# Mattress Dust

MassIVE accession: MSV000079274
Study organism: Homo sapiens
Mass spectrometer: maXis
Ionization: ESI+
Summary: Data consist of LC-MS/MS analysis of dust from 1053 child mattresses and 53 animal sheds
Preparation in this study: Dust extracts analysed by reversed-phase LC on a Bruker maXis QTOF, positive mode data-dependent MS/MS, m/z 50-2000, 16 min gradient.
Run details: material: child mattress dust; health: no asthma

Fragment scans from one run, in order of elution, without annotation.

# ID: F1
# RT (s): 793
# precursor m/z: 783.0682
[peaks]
115.111 = 25
173.152 = 100
174.157 = 14
175.131 = 10
185.131 = 21
214.153 = 19
231.195 = 20
311.225 = 11
369.259 = 10
737.509 = 9

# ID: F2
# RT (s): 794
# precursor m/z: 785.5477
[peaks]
117.092 = 2
173.152 = 10
185.132 = 2
214.153 = 2
231.194 = 4
233.173 = 2
243.174 = 1
371.239 = 1
429.287 = 1
785.547 = 100

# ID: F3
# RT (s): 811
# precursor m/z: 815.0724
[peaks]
115.113 = 4
173.152 = 8
231.195 = 4
815.071 = 100

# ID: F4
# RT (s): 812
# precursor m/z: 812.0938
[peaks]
115.113 = 36
117.088 = 17
173.153 = 100
185.133 = 52
214.156 = 38
231.196 = 29
243.177 = 17
371.236 = 19

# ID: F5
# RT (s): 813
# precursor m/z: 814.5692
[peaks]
115.114 = 3
173.154 = 8
174.156 = 2
214.151 = 3
231.194 = 9
369.261 = 2
429.280 = 2
814.568 = 100

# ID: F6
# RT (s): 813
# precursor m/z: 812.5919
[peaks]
115.110 = 30
116.118 = 16
117.091 = 21
173.152 = 100
174.155 = 26
185.131 = 17
214.150 = 43
231.192 = 64
369.260 = 16
429.279 = 24

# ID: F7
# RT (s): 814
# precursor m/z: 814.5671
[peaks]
115.111 = 2
117.089 = 3
173.151 = 10
174.153 = 3
185.132 = 3
371.238 = 3
814.567 = 100

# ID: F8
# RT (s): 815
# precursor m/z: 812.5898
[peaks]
115.113 = 57
173.151 = 100
174.154 = 21
214.160 = 21
231.194 = 49
311.214 = 27
387.272 = 21
487.324 = 20

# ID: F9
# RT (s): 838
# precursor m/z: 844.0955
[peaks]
115.114 = 6
173.153 = 9
844.096 = 100
